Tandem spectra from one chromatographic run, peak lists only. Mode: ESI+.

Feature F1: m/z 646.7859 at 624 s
117.0906		562
175.1319		373
313.1984		386
329.1557		430
380.2447		583
389.2490		805
409.2663		772
438.2850		811
438.7884		404
447.2898		999
467.3083		501
496.3277		689
505.3317		715
525.3488		313
563.3739		705
621.4161		759
622.4175		316
644.4363		343

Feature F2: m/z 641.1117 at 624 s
117.0912		487
123.0410		399
175.1320		480
380.2459		683
380.7450		317
389.2500		919
409.2653		876
409.7664		401
438.2872		902
438.7879		386
447.2916		999
467.3053		737
467.8090		478
496.3260		577
505.3311		647
525.3492		488
563.3743		512
621.4152		422

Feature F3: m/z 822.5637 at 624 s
117.0912		29
380.2450		22
409.2645		26
438.2868		35
467.3058		44
496.3271		37
496.8284		23
525.3476		37
554.3688		34
583.3900		31
795.5396		24
818.8749		257
819.2100		522
819.5436		387
819.8789		216
820.2144		97
820.5456		53
822.5624		999

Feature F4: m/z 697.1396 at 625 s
99.0806		14
117.0916		27
123.0412		21
175.1331		19
389.2522		22
419.2604		17
424.2743		19
438.2839		14
447.2927		21
453.2910		20
467.3027		13
477.2995		13
482.3152		13
505.3346		19
563.3745		13
621.4161		19
679.4576		12
697.1371		999

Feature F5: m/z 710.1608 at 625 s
117.0908		999
123.0421		604
175.1332		790
388.2443		520
389.2510		607
409.2686		559
417.2646		640
446.2869		916
447.2913		799
463.2891		619
467.3066		754
475.3048		812
505.3351		761
533.3486		530
563.3736		681
679.4586		566
706.4684		759
706.8044		665

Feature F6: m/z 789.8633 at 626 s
117.0913		13
123.0416		10
133.0863		8
157.1212		8
175.1320		11
177.1118		8
181.0830		7
447.2832		9
505.3264		9
534.3399		7
563.3642		9
621.4126		9
679.4563		8
787.0287		11
787.2741		15
787.5270		12
787.7700		9
789.8619		999

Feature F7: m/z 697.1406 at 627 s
99.0811		12
117.0912		26
123.0419		13
175.1335		16
389.2512		18
395.2501		11
409.2674		11
419.2612		11
424.2731		15
438.2885		14
447.2939		16
482.3168		14
505.3342		16
563.3756		13
621.4210		13
651.4323		11
679.4618		15
697.1386		999

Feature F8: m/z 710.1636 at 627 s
117.0914		999
123.0416		639
389.2510		624
409.2637		841
417.2633		882
438.2891		703
446.2843		642
447.2914		931
475.3057		595
504.3288		725
505.3336		834
533.3469		622
563.3786		597
621.4152		639
679.4569		651
706.4667		876
706.8071		773
707.1450		751

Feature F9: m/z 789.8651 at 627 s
99.0807		9
115.0754		10
117.0907		14
123.0425		10
133.0851		10
157.1224		9
389.2449		9
447.2785		11
467.3015		8
505.3280		10
563.3735		10
621.4105		12
737.5012		9
787.0307		18
787.2773		19
787.5267		19
787.7810		9
789.8628		999

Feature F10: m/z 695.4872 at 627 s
117.0914		265
175.1334		211
389.2491		201
395.2500		181
419.2604		186
424.2745		235
438.2884		210
447.2963		234
453.2919		240
482.3134		180
505.3327		211
563.3745		178
679.4616		206
691.9673		595
692.2156		835
692.4666		999
692.7165		381
692.9694		278

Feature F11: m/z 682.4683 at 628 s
117.0905		34
123.0421		23
137.0587		21
175.1333		19
389.2522		22
409.2677		22
438.2881		23
460.3018		25
467.3109		24
496.3303		20
505.3346		23
678.9459		66
679.1951		38
679.4570		42
680.4611		56
680.7153		96
680.9592		227
682.4641		999

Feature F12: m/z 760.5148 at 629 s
99.0812		11
117.0913		15
123.0422		16
133.0857		11
137.0585		10
157.1219		12
175.1329		14
233.1747		9
255.1201		9
329.1590		8
410.2562		8
424.2720		9
490.3119		8
511.3318		8
711.8111		10
737.4992		9
758.9963		24
760.5135		999

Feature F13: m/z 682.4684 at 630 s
117.0917		20
123.0425		18
175.1348		17
389.2555		19
409.2681		16
433.2785		21
438.2911		19
447.2958		20
460.3044		16
491.3211		16
525.3519		17
678.9496		29
679.1996		16
679.4564		28
680.4665		48
680.7188		48
680.9638		127
682.4661		999

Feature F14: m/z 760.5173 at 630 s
99.0812		10
117.0915		17
123.0422		9
157.1245		7
175.1344		12
209.0798		9
233.1763		7
389.2516		8
409.2668		7
432.2707		9
447.2903		9
467.3112		8
563.3805		9
621.4194		8
679.4659		8
737.5055		9
758.9985		11
760.5153		999

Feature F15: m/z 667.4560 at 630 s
117.0916		44
123.0418		31
137.0588		23
175.1342		32
181.0843		22
197.0802		22
233.1752		26
380.2491		23
389.2531		33
409.2699		26
438.2885		32
447.2959		40
467.3086		36
496.3320		24
505.3354		38
563.3796		31
621.4230		25
667.4544		999

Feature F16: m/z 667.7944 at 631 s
115.0760		15
117.0923		33
123.0427		17
175.1353		24
181.0847		16
331.2128		16
380.2474		24
389.2573		30
409.2701		35
438.2919		27
447.2955		31
467.3127		38
496.3334		29
505.3361		32
525.3531		16
563.3793		29
621.4229		31
667.7928		999

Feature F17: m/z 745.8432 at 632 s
99.0811		10
117.0921		16
123.0433		11
175.1350		14
197.0806		8
233.1770		9
409.2709		9
410.2621		8
438.2896		9
439.2807		9
447.2932		11
467.3106		11
563.3809		8
621.4193		9
679.4636		8
697.1420		9
737.5090		11
745.8422		999

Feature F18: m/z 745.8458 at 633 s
117.0927		18
123.0434		9
157.1230		8
175.1347		12
410.2624		8
438.2914		10
439.2833		8
447.2976		12
467.3121		10
468.3052		10
497.3247		13
505.3396		10
526.3502		10
621.4234		8
679.4686		11
737.5101		12
739.4930		9
745.8449		999

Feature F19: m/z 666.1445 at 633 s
117.0924		561
175.1353		575
186.1255		371
313.2034		372
380.2493		562
389.2556		964
409.2718		807
409.7726		559
438.2923		999
447.2981		948
467.3153		784
467.8143		392
496.3346		819
496.8363		379
505.3399		782
525.3569		436
563.3813		810
621.4246		627

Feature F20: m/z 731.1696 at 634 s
117.0927		27
175.1358		16
389.2567		13
409.2677		12
438.2938		12
447.2965		16
475.3125		12
504.3334		16
505.3412		14
621.4200		12
727.9949		23
728.2537		24
728.4990		116
728.7470		143
728.9997		121
729.2463		65
729.4975		38
731.1694		999

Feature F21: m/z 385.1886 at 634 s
121.0632		277
123.0438		854
137.0596		276
138.0665		219
163.0764		233
165.0546		160
179.0700		227
179.1056		172
181.0867		327
183.0648		619
193.0865		157
195.0996		194
197.0813		375
225.0775		169
237.1140		168
253.1060		158
255.1245		999
383.2080		193

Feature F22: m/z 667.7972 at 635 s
117.0929		18
175.1357		11
313.2037		12
380.2512		20
389.2576		27
409.2727		22
438.2939		24
438.7955		11
447.3006		27
467.3158		27
467.8187		11
496.3371		18
496.8384		12
505.3418		21
525.3568		14
563.3840		21
621.4265		19
667.7967		999

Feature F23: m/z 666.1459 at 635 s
117.0927		583
175.1360		431
313.2034		477
380.2495		680
389.2568		833
409.2729		737
409.7731		414
438.2950		826
438.7935		437
447.2994		999
467.3146		691
467.8165		634
496.3366		808
505.3420		865
525.3583		498
525.8585		394
563.3848		710
621.4291		999

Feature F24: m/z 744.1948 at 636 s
117.0933		522
123.0442		373
175.1361		367
380.2492		411
410.2618		472
438.2924		357
439.2844		539
447.2993		592
467.3143		490
468.3047		600
497.3307		437
505.3387		376
563.3844		427
737.5117		492
739.4927		408
740.5081		999
740.8389		485
741.1709		402

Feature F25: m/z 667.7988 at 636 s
117.0930		13
175.1361		10
313.2047		11
351.2294		10
380.2529		14
389.2576		22
409.2735		25
438.2953		25
438.7975		10
447.3015		24
467.3169		22
496.3376		18
505.3425		22
525.3608		10
554.3809		9
563.3848		21
621.4269		22
667.7981		999

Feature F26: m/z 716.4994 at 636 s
99.0828		13
117.0926		19
123.0442		19
157.1239		15
389.2571		18
395.2562		16
409.2717		15
419.2697		15
424.2780		13
438.2945		17
447.3023		13
453.2986		19
505.3434		17
511.3439		13
667.7956		17
679.4694		14
714.9758		49
716.4967		999

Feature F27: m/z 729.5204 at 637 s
117.0926		525
175.1360		418
380.2520		406
388.2503		465
409.2737		427
438.2951		506
446.2919		459
447.2998		607
475.3149		543
505.3415		443
562.3784		410
563.3839		487
621.4273		401
679.4690		519
726.1678		506
726.2357		800
726.4905		999
728.0029		525

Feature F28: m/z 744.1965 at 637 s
117.0931		441
123.0423		499
175.1360		357
389.2599		354
410.2629		354
438.2953		425
439.2865		450
447.3021		440
467.3135		385
468.3067		480
496.3364		398
497.3275		462
505.3453		364
526.3494		373
679.4670		495
737.5137		390
740.5068		999
740.8408		378

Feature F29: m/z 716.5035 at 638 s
99.0830		12
117.0941		22
380.2545		12
389.2598		13
395.2607		14
409.2749		13
419.2727		15
424.2840		16
438.2977		13
447.3038		14
467.3188		13
482.3266		15
505.3478		12
563.3890		13
668.1374		12
679.4752		14
714.9816		19
716.5017		999

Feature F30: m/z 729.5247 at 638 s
117.0941		775
175.1377		568
388.2519		576
389.2584		721
409.2752		552
417.2741		776
438.2977		729
446.2957		780
447.3029		755
475.3139		556
504.3350		578
562.3805		584
563.3875		821
621.4300		648
679.4727		664
726.1681		661
726.4953		970
728.0084		999

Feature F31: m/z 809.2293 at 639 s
87.0474		10
99.0831		15
115.0787		10
117.0942		24
157.1259		16
175.1376		21
233.1809		13
389.2598		11
438.2926		11
447.2987		13
496.3401		14
505.3420		15
525.3616		10
563.3839		10
621.4257		14
679.4764		10
795.5599		15
809.2278		999

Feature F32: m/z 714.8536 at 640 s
117.0952		650
123.0451		836
175.1387		806
380.2580		723
395.2627		608
409.2789		703
419.2736		839
424.2855		880
438.3002		978
447.3063		999
453.3030		816
467.3207		803
482.3262		820
496.3456		580
505.3513		690
511.3485		758
621.4377		778
679.4824		694

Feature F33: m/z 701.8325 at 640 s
117.0939		25
123.0456		19
137.0611		16
157.1253		16
175.1386		24
255.1278		16
329.1670		23
380.2591		16
389.2618		19
409.2794		22
438.3044		19
447.3065		21
460.3148		17
496.3410		17
505.3494		16
679.4805		17
699.6465		16
701.8298		999

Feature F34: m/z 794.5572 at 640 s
99.0843		8
115.0786		6
117.0953		13
123.0462		7
157.1271		12
175.1385		8
197.0830		9
233.1810		7
396.2524		7
417.2747		7
425.2715		6
454.2966		8
475.3187		7
511.3465		8
512.3441		7
563.3926		7
737.5228		7
794.5571		999

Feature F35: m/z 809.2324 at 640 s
99.0834		17
115.0789		12
117.0948		28
157.1263		11
175.1372		18
233.1824		12
418.2663		11
438.3032		11
447.2946		11
467.3222		13
505.3444		14
554.3899		11
563.3845		17
621.4286		16
679.4807		13
737.5300		12
795.5624		13
809.2333		999

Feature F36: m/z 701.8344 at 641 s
99.0834		17
117.0943		22
123.0462		14
137.0626		13
329.1682		13
389.2638		18
402.2700		14
409.2799		20
431.2927		22
438.3023		14
447.3096		19
489.3360		20
496.3473		14
518.3588		14
621.4371		14
665.4678		15
679.4812		14
701.8325		999

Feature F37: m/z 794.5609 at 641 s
99.0827		8
117.0948		14
123.0457		8
157.1261		8
175.1399		11
197.0866		7
425.2740		9
438.3008		8
447.3088		8
461.3058		9
483.3209		9
512.3391		10
541.3594		9
621.4333		7
628.4296		9
679.4784		9
737.5248		7
794.5604		999

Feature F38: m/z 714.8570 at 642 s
117.0953		814
123.0459		715
175.1397		699
389.2659		705
395.2622		801
409.2798		666
424.2866		963
438.3036		860
447.3074		937
453.3041		751
467.3218		730
482.3306		999
505.3514		664
511.3484		632
525.3672		657
569.4005		655
651.4506		699
679.4882		895

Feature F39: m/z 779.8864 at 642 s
117.0946		13
123.0472		9
175.1389		8
195.1049		7
197.0861		8
438.3020		8
439.2926		7
461.3060		8
467.3197		8
490.3289		8
519.3462		8
519.8513		8
776.0422		15
776.2970		37
776.5448		39
776.7996		25
777.0484		16
779.8847		999

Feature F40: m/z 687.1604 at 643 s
115.0792		18
117.0951		23
123.0462		22
209.0866		17
329.1687		20
389.2666		26
409.2788		19
438.3029		36
447.3111		24
467.3263		21
496.3482		17
505.3531		21
563.3904		19
621.4392		28
679.4830		25
684.7308		18
685.4650		20
687.1583		999

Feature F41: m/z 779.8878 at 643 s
117.0951		10
157.1278		8
175.1399		8
403.2611		8
409.2833		9
432.7834		7
438.3026		8
447.3080		8
497.3418		7
519.3518		11
548.3726		8
679.4879		8
776.0439		13
776.2983		27
776.5457		40
776.7993		21
777.0455		11
779.8859		999

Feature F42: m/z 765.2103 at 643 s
99.0837		9
117.0960		13
175.1388		12
233.1837		10
467.3203		10
468.3157		10
482.3293		9
716.1757		12
716.5089		13
716.8405		14
761.7842		10
762.0309		13
762.5272		20
762.7784		38
763.0239		35
763.2780		10
763.5311		13
765.2104		999

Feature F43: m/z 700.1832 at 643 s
117.0952		938
123.0457		886
175.1389		739
373.2502		671
380.2568		705
402.2722		670
409.2821		839
431.2923		938
433.2940		700
438.3011		833
447.3080		999
460.3162		689
467.3230		617
489.3378		644
496.3477		940
505.3538		720
679.4839		749
697.6672		692

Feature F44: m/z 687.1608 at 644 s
117.0956		19
351.2375		13
380.2582		17
389.2655		19
409.2811		26
409.7812		13
438.3034		33
438.8064		13
447.3085		31
467.3253		22
467.8264		13
496.3477		19
505.3514		18
525.3713		13
563.3970		21
621.4410		20
679.4833		23
687.1594		999

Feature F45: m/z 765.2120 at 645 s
117.0960		11
175.1400		9
409.2793		8
410.2719		8
438.3031		8
439.2951		11
447.3070		8
468.3163		11
526.3577		7
555.3808		8
737.5303		8
761.7864		8
762.0369		9
762.5289		13
762.7781		17
763.0294		18
763.2830		10
765.2111		999

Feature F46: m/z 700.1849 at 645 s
117.0954		807
123.0460		788
175.1395		733
380.2586		875
389.2683		823
431.2941		935
438.3038		850
447.3098		849
460.3178		937
467.3253		789
489.3392		999
496.3465		681
505.3534		774
547.3807		687
563.3962		814
665.4713		713
679.4858		809
697.6516		764

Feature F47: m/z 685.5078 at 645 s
117.0967		449
380.2594		417
389.2667		686
409.2812		673
409.7854		345
438.3017		794
447.3071		676
467.3258		614
467.8270		446
496.3499		437
505.3513		555
563.3945		495
621.4412		624
679.4836		708
681.9741		666
682.2202		951
682.4734		999
682.7217		661

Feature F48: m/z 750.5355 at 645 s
117.0952		18
175.1383		12
197.0849		11
329.1686		12
409.2828		10
438.3040		12
446.2993		13
447.3093		10
504.3456		11
505.3517		15
525.3681		11
533.3644		11
563.4006		10
701.5033		14
701.8361		16
702.1685		22
737.5248		10
750.5351		999

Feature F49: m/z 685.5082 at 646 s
117.0958		478
380.2592		612
389.2649		676
409.2843		736
438.3043		837
447.3091		963
467.3268		827
467.8289		382
496.3473		708
505.3537		712
525.3692		434
563.3968		566
621.4388		641
679.4866		799
681.9762		421
682.2217		821
682.4750		999
682.7237		469

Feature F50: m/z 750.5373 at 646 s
115.0796		8
117.0952		14
157.1274		11
175.1393		12
197.0876		9
417.2794		11
446.2990		10
467.3263		9
475.3248		17
504.3462		13
505.3543		11
525.3715		12
679.4876		10
701.5040		12
701.8392		16
702.1708		10
737.5296		10
750.5363		999

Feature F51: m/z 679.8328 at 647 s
117.0956		539
175.1404		364
351.2369		433
371.2546		340
380.2611		699
389.2664		591
409.2819		803
409.7857		380
438.3034		969
438.8069		445
447.3103		723
467.3253		999
496.3480		668
505.3551		502
525.3698		584
554.3932		379
563.3963		389
621.4436		481

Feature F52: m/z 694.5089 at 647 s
117.0963		501
329.1687		506
373.2505		496
380.2610		547
389.2639		573
402.2727		605
409.2816		694
431.2961		581
433.2957		536
438.3048		746
447.3111		612
460.3162		554
467.3240		784
489.3391		508
496.3479		510
505.3545		484
692.4898		543
692.9788		999

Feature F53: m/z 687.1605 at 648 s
117.0960		10
175.1394		10
380.2596		15
389.2658		20
409.2815		19
438.3036		22
438.8064		13
447.3098		23
467.3237		18
496.3483		16
505.3531		17
525.3702		14
563.3967		16
621.4412		15
679.4843		22
684.7385		12
685.4754		10
687.1600		999

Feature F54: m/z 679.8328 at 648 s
117.0957		585
175.1386		369
351.2384		368
380.2601		666
389.2649		690
409.2819		871
409.7821		365
438.3037		999
438.8072		353
447.3088		885
467.3254		967
467.8276		435
496.3469		822
505.3533		573
525.3700		588
554.3904		410
563.3980		401
621.4400		528

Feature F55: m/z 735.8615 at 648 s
117.0955		12
123.0466		16
175.1395		14
329.1681		12
395.2633		11
409.2800		17
419.2777		12
438.3015		12
447.3079		14
453.3079		19
525.3735		12
540.3768		13
563.3923		11
686.8292		25
687.1602		30
687.4950		24
687.8271		13
735.8596		999

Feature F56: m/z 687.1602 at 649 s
117.0958		14
380.2594		14
389.2644		20
409.2825		23
438.3032		25
447.3083		22
467.3259		22
496.3475		18
496.8502		14
505.3526		17
525.3682		13
563.3988		15
621.4399		17
679.4857		21
684.7355		14
684.9893		11
685.4755		14
687.1599		999

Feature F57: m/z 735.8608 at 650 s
115.0806		10
117.0957		17
157.1278		10
175.1386		12
380.2585		11
389.2684		12
409.2794		10
438.3027		12
453.3106		12
467.3260		12
482.3329		13
496.3479		13
511.3558		12
679.4864		10
686.8259		17
687.1589		20
687.4941		19
735.8601		999

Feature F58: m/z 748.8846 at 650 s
117.0957		760
123.0459		617
157.1280		568
389.2655		598
409.2805		605
417.2778		786
446.3026		697
447.3109		704
475.3206		559
496.3462		553
504.3446		766
505.3532		913
533.3679		638
562.3898		617
563.3939		671
621.4410		674
679.4866		701
737.5262		999

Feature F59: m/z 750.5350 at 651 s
99.0844		8
117.0951		8
389.2654		8
409.2821		9
417.2817		12
438.3040		12
446.3000		13
447.3095		13
467.3257		8
475.3210		10
496.3474		8
504.3422		11
533.3677		10
563.3942		8
621.4408		9
679.4824		8
737.5263		10
750.5356		999

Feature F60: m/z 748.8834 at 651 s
117.0946		780
123.0455		909
175.1397		996
388.2584		879
409.2796		944
417.2783		972
438.3041		769
446.2999		787
447.3055		882
475.3233		999
496.3472		812
504.3477		899
505.3527		730
525.3724		699
533.3672		923
621.4391		860
679.4844		689
737.5261		819

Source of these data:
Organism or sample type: Mus musculus
MS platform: maXis
Preparation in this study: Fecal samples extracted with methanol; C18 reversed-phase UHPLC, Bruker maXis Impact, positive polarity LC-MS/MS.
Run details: extract: methanol; method: C18 RP-UHPLC, positive mode, maXis Impact; material: feces
Title: SEED Mouse Fecal
Keywords: mouse, fecal, SEED
Accession: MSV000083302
